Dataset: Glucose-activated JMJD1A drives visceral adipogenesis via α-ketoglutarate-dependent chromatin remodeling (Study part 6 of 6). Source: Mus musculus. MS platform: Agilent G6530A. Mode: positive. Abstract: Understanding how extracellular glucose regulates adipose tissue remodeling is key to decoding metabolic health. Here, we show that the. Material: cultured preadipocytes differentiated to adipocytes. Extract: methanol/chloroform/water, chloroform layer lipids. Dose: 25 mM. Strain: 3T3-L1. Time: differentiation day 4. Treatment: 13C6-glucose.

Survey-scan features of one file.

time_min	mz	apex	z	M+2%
9.00	812.541	1.5e3	-	-
9.02	689.558	3.1e4	1	4
9.05	836.544	4.0e3	1	-
9.05	1434.048	2.4e3	1	36
9.05	653.547	8.7e2	1	14
9.09	730.543	3.1e6	1	10
9.09	692.523	2.5e4	1	5
9.09	736.491	2.2e3	1	14
9.09	1422.049	1.5e3	1	35
9.10	1460.074	2.2e5	1	26
9.10	719.571	1.9e4	1	6
9.10	662.473	1.2e3	1	-
9.16	754.538	3.8e3	1	-
9.18	838.556	2.9e3	1	12
9.18	429.371	2.2e3	1	8
9.20	1418.014	1.8e3	1	31
9.21	1448.061	4.4e3	1	32
9.22	804.552	1.5e4	1	-
9.22	368.351	1.7e3	1	-
9.24	1375.966	2.3e3	1	28
9.26	718.543	1.1e6	1	6
9.26	688.494	2.0e5	1	3
9.26	1436.065	1.1e4	1	22
9.26	1406.018	6.0e3	1	25
9.29	252.187	8.3e2	-	-
9.30	629.550	4.3e3	1	-
9.30	814.556	1.2e3	1	-
9.31	756.555	4.7e4	1	5
9.31	1421.098	2.2e3	1	31
9.32	531.407	2.5e3	1	11
9.32	606.553	1.4e3	-	-
9.33	427.378	2.9e4	1	3
9.33	444.403	1.5e3	1	-
9.33	185.116	1.4e3	1	-
9.34	167.034	2.9e3	1	-
9.35	279.158	2.0e3	1	-
9.37	703.580	1.3e6	1	6
9.37	1406.134	4.2e3	1	26
9.38	343.285	8.5e2	2	-
9.39	1409.100	4.5e3	1	25
9.39	1447.113	2.3e3	1	30
9.41	762.505	8.2e3	1	-
9.42	744.559	3.1e5	1	4
9.42	806.566	3.7e3	1	-
9.42	605.549	3.6e3	-	-
9.42	1450.083	3.0e3	1	34
9.42	1412.067	3.0e3	1	27
9.43	706.541	6.7e5	1	4
9.43	676.491	3.0e3	1	10
9.43	840.574	8.4e2	-	-
9.45	780.557	3.7e4	1	-
9.45	127.148	4.4e3	-	-
9.47	790.559	2.3e4	1	10
9.48	425.363	1.3e5	1	-
9.48	714.510	3.7e3	1	-
9.48	470.417	1.5e3	1	-
9.49	738.504	1.4e4	1	7
9.49	281.212	1.0e4	1	-
9.49	155.071	3.9e3	1	-
9.49	768.555	3.0e3	1	15
9.49	469.398	8.6e2	-	-
9.50	782.565	3.7e3	-	-
9.50	716.552	1.7e3	1	-
9.50	804.573	1.1e3	-	-
9.51	1438.080	1.6e3	1	29
9.53	766.592	1.3e3	-	-
9.54	729.591	4.9e3	-	-
9.54	1476.088	1.0e3	1	47
9.56	703.513	1.5e3	1	-
9.60	702.506	4.3e3	-	-
9.61	732.559	5.3e6	1	12
9.61	1464.107	5.8e5	1	34
9.61	732.923	7.9e3	-	-
9.61	733.942	7.1e3	-	-
9.62	734.264	1.9e3	-	-
9.62	733.159	1.1e3	-	-
9.62	1470.050	9.1e2	1	43
9.66	705.588	3.8e3	-	-
9.70	700.572	2.0e3	1	-
9.70	682.558	8.2e2	1	20
9.72	704.558	1.6e3	-	-
9.72	718.582	1.2e3	-	-
9.72	385.346	9.1e2	1	-
9.73	1490.115	5.0e4	1	24
9.73	717.589	2.7e3	-	-
9.73	1452.090	9.5e2	1	-
9.74	792.607	1.5e3	-	-
9.74	1422.046	1.2e3	1	39
9.75	765.532	1.0e3	-	-
9.76	758.575	2.1e6	1	9
9.76	690.511	9.3e4	1	4
9.77	1516.133	3.7e4	1	26
9.77	171.150	1.3e3	-	-
9.80	1448.064	5.1e3	1	30
9.81	720.558	1.1e5	1	4
9.81	806.574	2.7e4	1	-
9.81	1478.111	3.6e3	1	29
9.81	438.503	8.6e2	-	-
9.83	369.351	2.3e3	1	-
9.84	1380.000	1.2e3	1	35
